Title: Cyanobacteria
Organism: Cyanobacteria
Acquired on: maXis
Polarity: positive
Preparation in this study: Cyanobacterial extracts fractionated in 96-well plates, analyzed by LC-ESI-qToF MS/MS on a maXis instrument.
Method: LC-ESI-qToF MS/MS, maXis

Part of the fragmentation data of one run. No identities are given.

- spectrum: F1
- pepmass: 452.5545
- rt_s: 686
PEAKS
111.9886|80, 226.9547|77, 228.2657|73, 235.1288|75, 256.2642|100,
268.8440|80, 315.1093|77, 340.9400|68, 371.1671|59, 383.1598|77,
385.1810|79, 393.7483|82, 444.3810|66
END

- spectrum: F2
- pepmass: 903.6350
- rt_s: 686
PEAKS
158.9603|18, 220.0704|11, 226.9506|100, 294.9395|19, 350.3471|9,
362.9229|42, 379.9494|10, 430.9139|44, 498.8981|24, 503.2483|10,
522.5851|13, 537.2209|14, 566.8853|13, 626.2872|10, 634.8788|43,
770.8654|19, 825.5483|11, 885.5470|11, 885.6081|11, 886.5515|16,
887.6158|12, 901.5685|14
END

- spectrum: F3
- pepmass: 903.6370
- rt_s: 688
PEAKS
158.9660|22, 226.9522|100, 245.1460|11, 362.9276|31, 566.2449|15,
566.8902|16, 607.2459|14, 628.0294|11, 631.2485|14, 634.8697|11,
690.8665|10, 702.8659|25, 703.8578|10, 770.8502|30, 825.5292|19,
826.5369|13, 838.8267|12, 884.6024|12, 885.5469|18, 886.5518|22,
887.5391|11, 890.5566|16
END

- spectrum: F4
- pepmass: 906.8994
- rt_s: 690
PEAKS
158.9649|33, 207.1019|11, 226.9520|100, 294.9406|18, 362.9304|37,
371.1580|15, 430.9098|30, 498.9006|12, 503.2453|24, 566.8894|27,
634.8730|37, 664.4562|11, 702.8609|49, 703.8536|14, 770.8552|25,
825.5272|13, 826.5513|15, 838.8374|20, 885.5613|24, 886.5626|13,
903.5643|38, 904.5677|37
END

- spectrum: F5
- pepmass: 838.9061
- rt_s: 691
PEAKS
153.1357|6, 159.0012|11, 211.2487|6, 227.0068|100, 228.0066|11,
363.0168|30, 364.0165|9, 431.0218|39, 551.6460|7, 567.0286|29,
568.0279|8, 585.6014|6, 635.0341|20, 636.0477|7, 637.0375|11,
703.0401|14, 704.0406|9, 705.0380|8, 771.0526|10, 773.0607|7,
784.1398|6, 793.7203|7
END

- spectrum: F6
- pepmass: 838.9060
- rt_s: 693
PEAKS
130.8500|9, 133.0562|9, 159.0423|43, 227.0043|10, 227.0616|100,
228.0671|12, 229.0690|17, 243.0421|11, 331.4124|11, 363.1007|18,
421.0798|9, 431.1211|40, 457.3781|9, 499.1530|24, 567.0897|9,
567.1627|44, 568.1663|18, 635.1868|16, 703.2078|26, 704.2159|17,
768.7941|9, 771.2288|18
END

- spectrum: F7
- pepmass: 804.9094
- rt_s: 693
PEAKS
117.1519|9, 147.9951|9, 159.0395|10, 196.0576|10, 227.0621|100,
333.8918|9, 363.1027|13, 431.1236|33, 434.9308|10, 503.1229|9,
533.7034|11, 567.1732|11, 602.7978|10, 635.1958|11, 654.0167|9,
667.1426|12, 703.2434|9, 711.7401|11, 761.7411|11, 787.9730|10,
798.7870|11, 803.0434|9
END

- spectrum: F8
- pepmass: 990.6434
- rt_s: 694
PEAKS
227.0645|45, 243.0434|15, 245.0662|11, 301.3130|10, 361.1419|10,
363.1051|15, 380.0952|14, 431.1216|15, 473.1111|10, 494.8145|34,
495.8091|25, 501.1561|11, 543.5419|10, 635.1743|10, 674.6795|11,
695.6794|11, 739.1586|11, 787.2177|10, 856.2647|15, 865.7571|10,
970.6401|11, 989.0474|100
END

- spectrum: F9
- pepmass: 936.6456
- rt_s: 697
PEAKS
227.0601|85, 296.3031|19, 363.0994|17, 508.6577|16, 534.6530|13,
552.6724|15, 572.6479|14, 588.6649|16, 589.6650|17, 623.7833|15,
624.7930|18, 635.1823|21, 703.7834|20, 706.7925|15, 850.9688|22,
851.9628|18, 886.9571|13, 887.9620|16, 919.0025|100, 920.0147|51,
921.0092|58, 922.0076|24
END

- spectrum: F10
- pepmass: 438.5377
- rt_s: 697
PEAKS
143.0082|43, 208.2661|47, 247.0068|47, 249.3049|44, 271.9323|63,
301.0421|57, 301.3530|47, 312.1482|63, 318.9681|58, 331.1645|54,
357.3187|32, 371.3437|64, 373.3422|100, 375.4244|49, 413.3821|56
END

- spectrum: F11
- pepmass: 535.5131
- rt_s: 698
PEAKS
227.0611|6, 363.1009|5, 532.7211|4, 533.5793|5, 533.7114|100,
533.8013|3
END

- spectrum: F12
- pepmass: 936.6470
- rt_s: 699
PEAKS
116.1279|11, 227.0607|37, 296.3078|16, 363.1000|12, 553.6711|12,
570.6504|12, 571.6533|11, 572.5692|11, 572.6367|13, 604.6772|11,
703.7850|18, 704.7795|14, 705.7849|11, 850.9655|27, 851.9710|11,
886.9686|16, 888.9648|16, 919.0056|100, 920.0087|63, 921.0106|51,
922.0132|32, 923.0307|12
END

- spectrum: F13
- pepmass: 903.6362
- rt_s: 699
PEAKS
159.0396|24, 227.0609|81, 363.1007|37, 460.4472|48, 461.4527|15,
492.4930|36, 493.4889|26, 506.4760|14, 519.4903|29, 520.4980|100,
521.5045|35, 547.5345|13, 548.5422|16, 567.1625|24, 593.5672|22,
606.5745|75, 607.5800|32, 703.2062|22, 703.6759|16, 771.2344|19,
885.9802|18, 886.9893|23
END

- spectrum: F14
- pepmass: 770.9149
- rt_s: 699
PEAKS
147.1854|11, 158.8594|7, 159.0393|37, 164.0027|7, 171.1650|8,
209.2349|7, 227.0612|100, 228.0625|11, 291.2159|6, 343.2794|7,
363.0977|64, 431.1220|36, 487.5723|6, 499.1435|29, 567.1625|20,
568.1733|7, 632.1542|6, 635.1816|13, 667.6681|7, 671.6493|6,
703.2031|12, 767.3662|6
END

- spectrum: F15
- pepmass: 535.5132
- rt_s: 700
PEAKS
159.0414|4, 227.0618|7, 228.0597|4, 229.0677|7, 266.0930|4,
304.1022|3, 311.2729|3, 347.9750|3, 378.0160|4, 398.3184|4,
431.1263|5, 449.9780|3, 494.1381|5, 494.7687|5, 521.9717|3,
532.6234|4, 532.7248|4, 532.7975|5, 533.1304|4, 533.5853|4,
533.6282|4, 533.7111|100
END

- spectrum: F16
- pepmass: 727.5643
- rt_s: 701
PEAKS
159.0502|3, 227.0590|7, 252.9999|3, 321.0188|4, 685.7666|100,
686.7702|55, 687.7753|15, 689.7769|4, 703.7686|4
END

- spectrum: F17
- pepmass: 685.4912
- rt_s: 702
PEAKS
164.9943|31, 174.9772|49, 175.9974|43, 186.1699|46, 216.9750|33,
227.0064|100, 227.0650|38, 263.1953|34, 273.1804|37, 320.9445|34,
363.0199|40, 437.3416|31, 442.4377|31, 567.0247|32, 586.2012|35,
599.4092|39, 616.1779|35, 616.6769|38, 627.0735|33, 682.5890|34,
683.6050|54, 685.4943|70
END

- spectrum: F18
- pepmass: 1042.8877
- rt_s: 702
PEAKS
159.0040|3, 227.0079|12, 363.0141|4, 431.0196|8, 533.5865|4,
535.5994|100, 536.6024|29, 567.0278|3, 703.0309|3, 771.0427|5,
907.0444|4
END

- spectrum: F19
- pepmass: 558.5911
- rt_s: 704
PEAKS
98.1033|11, 109.1017|14, 135.1145|26, 206.2010|12, 353.3389|13,
363.3592|14, 365.3615|12, 421.4046|17, 427.4323|53, 428.4318|22,
433.4392|13, 445.4405|36, 451.4506|17, 459.4578|57, 477.4651|100,
478.4696|25, 479.4656|13, 495.4757|62, 496.4807|36, 497.4904|13,
513.4889|67, 514.4910|28
END

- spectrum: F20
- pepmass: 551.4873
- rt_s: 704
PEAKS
282.3154|43, 352.7519|57, 364.8616|54, 426.0900|44, 444.6601|52,
468.5492|42, 482.2628|46, 507.0703|54, 548.5615|43, 549.4484|100
END

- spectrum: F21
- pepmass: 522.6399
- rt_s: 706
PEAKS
109.1031|23, 151.8273|23, 156.1756|21, 243.1803|26, 255.0667|25,
270.3129|100, 271.3295|22, 271.7773|24, 308.3067|23, 323.0194|25,
354.9228|26, 356.3975|22, 388.8461|33, 388.8892|29, 411.3593|23,
413.9097|27, 515.5425|26, 519.2493|22, 520.3721|23, 520.5118|33,
520.5369|43, 520.5776|67
END

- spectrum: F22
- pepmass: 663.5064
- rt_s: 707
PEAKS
147.0984|7, 158.9656|7, 308.1180|6, 310.3434|6, 316.7945|6,
362.9266|7, 383.1405|21, 439.2004|69, 440.2052|8, 475.8911|6,
495.1284|7, 495.2652|100, 496.2678|24, 497.2635|13, 535.4703|6,
551.3284|19, 552.3345|17, 553.3287|13, 576.5694|8, 607.3914|19,
608.3960|12, 661.4405|11
END

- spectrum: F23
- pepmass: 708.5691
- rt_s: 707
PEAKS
235.1308|5, 383.1460|14, 439.2026|27, 440.2059|16, 467.5418|7,
495.2667|100, 496.2675|29, 497.2684|10, 535.4792|10, 549.9464|5,
551.3260|50, 552.3313|13, 553.3309|6, 607.3918|12, 608.3894|9,
609.4039|7, 663.4543|63, 664.4581|26, 665.4605|7, 705.4814|7,
705.8023|8, 706.1466|5
END

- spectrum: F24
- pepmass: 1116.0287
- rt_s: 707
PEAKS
226.9457|4, 249.1399|4, 322.2152|5, 363.9272|4, 383.2827|5,
391.9796|4, 430.9193|4, 437.2768|4, 452.5183|7, 453.5288|8,
454.4918|5, 498.8949|6, 535.4679|100, 536.4730|53, 537.4728|11,
598.8251|4, 603.4548|14, 604.4572|10, 605.4766|7, 830.8043|4,
944.5897|4, 1095.8434|4
END

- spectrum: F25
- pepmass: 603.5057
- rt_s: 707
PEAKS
535.4698|100, 536.4733|44, 537.4765|10
END

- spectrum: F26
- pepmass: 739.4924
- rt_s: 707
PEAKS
158.9661|22, 226.9518|43, 227.9532|11, 228.9598|9, 244.9616|9,
343.0948|8, 394.2204|8, 430.9112|13, 469.9327|10, 494.5711|8,
535.4670|100, 535.7189|9, 536.4706|64, 537.4740|19, 538.2734|9,
604.5063|8, 607.4109|9, 664.4847|7, 685.4445|13, 707.6649|8,
735.4998|9, 736.5364|13
END

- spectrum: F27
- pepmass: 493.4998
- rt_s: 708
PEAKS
107.9669|27, 123.1124|26, 133.0986|27, 222.9119|27, 236.2362|27,
240.2688|30, 243.2868|71, 244.2858|31, 270.3108|100, 271.3239|32,
297.1725|27, 386.3970|30, 388.8690|32, 419.7956|32, 427.4291|55,
428.4367|44, 445.4373|32, 452.9424|27, 455.4571|36, 465.9763|29,
477.4576|32, 477.5021|28
END

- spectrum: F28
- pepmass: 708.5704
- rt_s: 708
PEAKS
226.9483|7, 363.1830|4, 383.1416|6, 384.1445|6, 439.2039|23,
440.2014|11, 441.2103|7, 490.0670|3, 495.2645|100, 496.2689|45,
497.2698|14, 551.3251|45, 551.9492|4, 552.3312|22, 553.3292|5,
607.3904|20, 608.3943|10, 663.4512|81, 664.4559|37, 665.4652|11,
687.4658|4, 705.4784|4
END

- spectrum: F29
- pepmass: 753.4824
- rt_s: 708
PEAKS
158.9628|6, 227.9548|5, 242.2871|4, 242.9070|4, 243.9408|4,
265.9562|5, 430.9113|5, 453.3024|4, 471.1405|4, 494.5172|4,
535.4675|9, 664.9454|5, 685.4349|100, 686.4404|28, 687.4410|7,
694.3489|6, 709.3781|37, 710.3814|34, 711.3832|25, 712.3813|17,
713.3797|6, 751.4910|7
END

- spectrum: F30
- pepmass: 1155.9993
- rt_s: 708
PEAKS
158.0159|6, 223.0070|6, 226.9487|11, 342.0115|6, 362.9228|14,
439.1589|6, 490.3842|6, 493.4571|88, 494.4626|27, 494.5661|78,
495.4630|7, 495.5726|12, 496.5684|7, 498.8973|10, 547.3076|6,
551.3557|7, 608.8672|10, 631.5251|7, 685.4330|100, 686.4393|47,
687.4286|12, 1009.2784|6
END

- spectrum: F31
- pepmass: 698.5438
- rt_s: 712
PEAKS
139.1529|10, 158.9629|19, 226.1858|10, 226.9510|100, 235.1304|10,
284.8079|10, 284.9053|10, 294.9388|14, 311.2892|10, 362.9291|32,
363.9229|10, 422.8805|10, 430.9149|59, 498.9087|16, 535.4833|11,
554.1345|10, 565.3527|10, 566.8866|36, 567.0463|10, 630.5092|10,
634.8638|18, 695.4578|10
END

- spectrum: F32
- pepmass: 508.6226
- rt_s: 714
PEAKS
97.1066|69, 111.0822|60, 149.1349|81, 188.9829|69, 200.8661|59,
257.2990|51, 314.7861|53, 338.0819|54, 348.3480|57, 371.1596|96,
439.1549|84, 440.1532|60, 443.2885|59, 447.3615|63, 459.4575|51,
491.4964|62, 492.4620|63, 499.3700|88, 505.3803|88, 505.8173|60,
506.2590|53, 506.5555|100
END

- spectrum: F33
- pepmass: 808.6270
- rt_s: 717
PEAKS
146.1177|100, 147.1185|18, 158.9624|17, 200.9504|9, 226.8661|12,
226.9526|27, 237.1275|9, 266.9442|10, 294.9409|9, 297.1628|8,
362.9225|21, 364.9492|10, 438.2429|10, 466.2178|10, 472.8837|9,
472.9226|9, 535.4670|45, 536.4829|19, 702.8763|11, 727.5737|9,
790.6445|9, 805.6217|9
END

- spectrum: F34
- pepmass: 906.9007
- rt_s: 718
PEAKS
158.9619|23, 226.9506|100, 294.9387|10, 362.9268|25, 430.9131|12,
492.2595|13, 493.2498|11, 498.9002|38, 499.9070|9, 520.2362|22,
548.2814|9, 566.8923|10, 593.2639|10, 594.2692|12, 606.2861|15,
634.8766|19, 702.8588|12, 770.8557|16, 838.8442|10, 886.5563|12,
903.5683|29, 904.5623|27
END

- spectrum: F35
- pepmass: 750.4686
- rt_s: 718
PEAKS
158.9650|8, 226.9502|8, 239.0246|5, 293.9947|5, 306.9279|4,
430.9157|6, 431.9172|7, 494.5721|6, 521.2231|5, 655.3147|7,
685.4330|9, 693.3483|7, 694.3471|5, 695.3318|5, 709.3782|100,
710.3834|47, 711.3803|56, 712.3750|19, 713.3764|10, 746.8513|11,
747.0110|5, 747.8483|6
END

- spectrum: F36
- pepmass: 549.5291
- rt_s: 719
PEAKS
164.9237|46, 210.9853|40, 226.9516|92, 243.9384|53, 254.2858|44,
277.9398|37, 281.2436|45, 282.3091|80, 296.2890|44, 309.3351|41,
329.2651|39, 341.1961|47, 414.7689|61, 420.4046|48, 435.2036|39,
464.5124|98, 465.9948|40, 478.9743|38, 508.5440|56, 546.4721|53,
547.3591|40, 547.5069|100
END

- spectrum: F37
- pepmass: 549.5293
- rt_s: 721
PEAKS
158.9697|31, 172.0652|25, 187.0492|27, 223.0406|27, 223.1060|29,
226.9521|26, 243.2151|27, 254.2845|26, 272.2111|33, 282.3163|27,
366.3387|25, 366.9026|25, 464.5127|58, 464.5490|28, 519.3232|27,
520.3712|27, 546.4894|51, 546.5369|39, 547.2749|28, 547.3631|30,
547.5131|100, 547.8555|26
END

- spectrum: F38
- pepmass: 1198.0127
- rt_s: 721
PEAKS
158.9620|6, 167.0054|4, 197.1196|4, 226.9512|7, 284.9098|4,
342.7567|5, 346.1357|5, 350.8718|4, 430.9130|7, 498.8987|5,
521.1522|4, 535.4681|100, 536.4729|40, 537.4786|18, 538.4885|4,
583.8965|4, 634.8776|4, 691.8133|5, 872.4494|5, 875.7909|4,
936.8779|4, 1033.7797|4
END

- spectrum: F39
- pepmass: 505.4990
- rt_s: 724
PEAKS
119.0838|58, 162.9974|48, 184.8897|100, 226.9500|48, 227.0549|59,
256.3078|54, 270.3131|96, 300.9825|51, 302.1677|65, 317.1174|48,
362.9293|53, 367.1268|55, 368.9973|49, 373.1253|47, 388.8581|47,
420.0127|55, 437.2349|54, 439.1432|59, 444.9919|49, 502.3601|53,
503.2683|51, 503.8139|51
END

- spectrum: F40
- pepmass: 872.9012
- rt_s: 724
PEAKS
158.9637|23, 226.1234|11, 226.9520|100, 228.9659|11, 294.9420|11,
295.9396|12, 297.0016|11, 362.9274|54, 363.9203|14, 392.8904|10,
430.9094|18, 491.9243|13, 498.8955|14, 535.4750|46, 566.8879|16,
603.1523|14, 634.8809|15, 702.8840|15, 830.2945|16, 851.5200|12,
852.5343|34, 868.5488|12
END

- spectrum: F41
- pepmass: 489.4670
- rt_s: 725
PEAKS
158.9731|71, 216.9374|95, 217.0777|95, 226.9550|100, 252.2337|57,
289.9489|65, 302.7939|62, 321.9260|59, 341.0156|62, 352.8979|60,
357.0815|56, 359.7297|81, 485.8000|70, 486.4932|76, 487.1210|70,
487.3234|56, 487.3746|57
END

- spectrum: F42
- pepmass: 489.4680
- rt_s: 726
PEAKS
184.8886|45, 202.0919|58, 216.9162|40, 217.1155|42, 284.9121|27,
286.9106|34, 352.8892|40, 352.9102|83, 362.9140|100, 422.9737|37,
433.2579|35, 436.0124|34, 457.7534|44, 486.4905|31, 487.1907|38,
487.3480|25, 487.5026|56
END

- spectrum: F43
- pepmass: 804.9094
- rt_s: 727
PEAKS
146.1173|100, 170.1722|10, 200.9535|11, 226.9506|76, 242.9257|11,
294.9420|22, 362.9263|32, 430.9113|24, 437.0309|11, 438.1964|11,
474.7281|11, 498.8999|27, 522.5958|15, 535.4666|24, 536.4727|15,
538.4807|12, 547.2661|10, 566.8878|24, 630.1081|12, 634.8745|33,
779.4874|11, 793.4152|14
END

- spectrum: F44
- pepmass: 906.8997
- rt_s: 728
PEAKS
158.9626|23, 226.9507|71, 227.9529|18, 294.9337|22, 362.9244|100,
363.9372|18, 430.9138|42, 498.9037|27, 520.2407|15, 575.2602|32,
576.2755|19, 594.3588|13, 634.8716|30, 661.3004|50, 662.3078|24,
663.3049|17, 702.8565|30, 770.8485|36, 825.5338|16, 885.5499|14,
903.5651|61, 904.5641|76
END

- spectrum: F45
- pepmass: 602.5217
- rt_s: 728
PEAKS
129.9838|14, 158.9686|19, 163.1269|8, 165.8012|9, 226.9514|57,
227.9522|8, 270.9677|9, 371.1599|9, 401.9381|7, 430.9129|20,
445.3821|8, 470.3729|7, 513.3267|8, 534.4840|89, 535.4713|100,
536.4719|33, 537.4684|13, 538.4836|10, 588.3492|7, 598.9006|8,
599.4877|7, 600.4722|13
END

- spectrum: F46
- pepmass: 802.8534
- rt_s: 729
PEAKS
146.1397|8, 158.9630|24, 226.9503|100, 251.2017|9, 294.9397|11,
342.2334|9, 362.9239|34, 399.1749|9, 420.8984|9, 430.9149|21,
432.9485|10, 461.9746|11, 498.8953|25, 535.4634|13, 536.4635|9,
566.8915|11, 629.5205|8, 761.6158|8, 781.8800|9, 793.8881|9,
800.5097|9, 800.6076|9
END

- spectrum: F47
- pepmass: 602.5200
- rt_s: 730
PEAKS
158.9625|13, 159.9684|6, 207.0987|9, 226.9492|42, 294.9390|12,
302.2302|8, 362.9265|7, 430.9145|6, 465.0075|6, 514.9064|7,
533.4011|7, 534.4806|38, 535.4722|100, 536.4720|34, 537.4780|15,
545.4628|7, 550.8903|6, 566.9167|7, 598.9019|10, 599.4739|11,
599.9014|7, 600.4681|8
END

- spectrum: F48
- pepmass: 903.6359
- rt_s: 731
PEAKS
226.9512|77, 294.9400|10, 362.9255|22, 430.9160|14, 473.2346|21,
474.2401|14, 498.9017|17, 515.2401|40, 516.2463|22, 520.2490|15,
547.2696|16, 558.4824|15, 566.8921|17, 575.2646|79, 576.2670|35,
593.2746|11, 601.2816|11, 661.3033|100, 662.3003|41, 663.3055|17,
702.8645|12, 770.8526|13
END

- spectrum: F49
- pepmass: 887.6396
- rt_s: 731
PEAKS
179.1469|21, 226.9508|91, 330.2910|18, 362.9292|31, 363.9293|16,
430.9145|16, 503.2364|16, 514.2333|18, 515.2515|42, 531.2385|23,
549.2449|80, 575.2538|17, 591.2646|55, 592.2613|23, 593.2751|26,
608.2608|55, 609.2700|100, 610.2798|23, 611.2623|19, 781.5230|23,
827.5447|20, 885.5597|24
END

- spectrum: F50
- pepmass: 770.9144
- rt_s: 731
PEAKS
108.0788|5, 158.8628|5, 158.9644|34, 170.1232|6, 226.9512|100,
264.9323|5, 279.9867|6, 294.9387|5, 343.1465|5, 362.9246|30,
367.1762|6, 380.8717|6, 421.3512|5, 430.9159|25, 498.8969|33,
499.9198|5, 502.9566|5, 535.4770|8, 566.8867|21, 634.8776|11,
701.3802|5, 702.8585|7
END

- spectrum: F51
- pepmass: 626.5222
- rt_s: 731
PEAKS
148.9335|7, 216.9245|10, 226.9573|12, 229.9424|9, 284.8252|9,
311.2932|10, 340.3551|20, 358.3763|7, 420.8987|8, 520.5747|13,
531.5344|9, 551.8194|7, 558.4832|100, 559.4901|33, 560.4914|20,
561.2498|9, 601.0038|7, 623.3791|13, 623.5281|8, 624.3632|8,
624.5500|7, 624.6263|18
END

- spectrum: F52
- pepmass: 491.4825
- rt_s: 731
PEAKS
113.1323|30, 213.1147|33, 216.9215|71, 226.9410|28, 240.2724|35,
242.2836|96, 268.3081|33, 271.3183|27, 283.7281|29, 322.8979|26,
409.4728|31, 425.1401|42, 459.1472|28, 460.8029|27, 462.3976|37,
471.7850|27, 488.2680|34, 488.4898|26, 488.8213|27, 489.2837|28,
489.4260|100, 489.8081|58
END

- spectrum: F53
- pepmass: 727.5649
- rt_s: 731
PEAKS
430.9105|4, 685.4349|100, 686.4379|51, 687.4326|14
END

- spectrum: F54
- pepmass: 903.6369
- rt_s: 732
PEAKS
226.9498|33, 362.9233|8, 430.9137|9, 459.2142|8, 473.2353|11,
515.2438|29, 516.2490|9, 520.2465|8, 547.2685|8, 548.2757|7,
558.4803|6, 566.8856|10, 575.2645|59, 576.2665|22, 593.2830|10,
634.8710|11, 660.2959|11, 661.3005|100, 662.3053|43, 663.3026|12,
770.8465|13, 872.5471|7
END

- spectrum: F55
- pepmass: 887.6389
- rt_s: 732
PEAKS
362.9279|31, 430.9133|23, 475.2148|27, 503.2472|20, 515.2379|23,
531.2336|22, 548.2322|25, 549.2559|51, 550.2632|34, 559.2342|35,
560.4915|20, 575.2664|29, 591.2612|56, 592.2620|57, 593.2726|32,
608.2599|49, 608.3094|23, 609.2703|100, 610.2701|40, 809.5276|20,
827.5446|32, 884.7806|20
END

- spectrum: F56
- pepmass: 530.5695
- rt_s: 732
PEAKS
111.0782|22, 154.1582|22, 158.0213|21, 158.9646|39, 193.0424|20,
226.9489|100, 259.9299|32, 268.2920|19, 284.8523|19, 312.1587|22,
361.9867|18, 362.9241|15, 393.2141|18, 430.6659|18, 465.9690|27,
488.9633|24, 499.9005|18, 502.8946|17, 527.2895|16, 528.3029|19,
528.5492|37
END

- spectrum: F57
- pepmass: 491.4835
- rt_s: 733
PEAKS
146.1179|31, 216.9264|77, 227.9492|30, 242.2831|72, 270.3113|37,
295.8026|30, 334.1099|33, 352.8957|40, 363.9311|32, 390.8420|31,
425.1387|60, 439.3849|32, 453.3329|31, 466.2865|31, 467.4903|34,
484.3232|31, 486.8795|38, 487.0596|36, 488.8329|82, 489.3073|100,
489.4261|57, 489.8118|42
END

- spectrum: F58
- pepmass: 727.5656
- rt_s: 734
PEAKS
226.9494|9, 320.8626|5, 545.1229|3, 643.4196|3, 685.4349|100,
686.4391|61, 687.4389|16, 688.4399|7, 703.4374|5
END

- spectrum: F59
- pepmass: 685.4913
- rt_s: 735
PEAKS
135.0918|20, 146.1129|19, 158.9603|32, 175.1213|20, 226.9510|100,
274.1010|31, 277.1733|19, 294.9471|21, 357.3105|23, 362.9296|29,
411.1126|25, 430.9160|23, 496.5682|21, 535.2164|20, 540.8842|37,
547.4807|26, 566.8772|26, 587.7065|21, 644.9438|20, 683.3009|20,
683.4296|29, 683.5422|22
END

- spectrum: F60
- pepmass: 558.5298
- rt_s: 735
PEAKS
144.9271|49, 158.9654|100, 190.9713|41, 216.9235|80, 226.9519|49,
260.2373|42, 282.2515|56, 312.3232|44, 352.9009|91, 403.2151|46,
420.8826|42, 423.1291|51, 429.4435|51, 459.4518|77, 491.4446|43,
497.4820|43, 510.5526|59, 526.3186|62, 527.3188|47, 555.5220|43,
556.4819|56, 556.5464|46
END
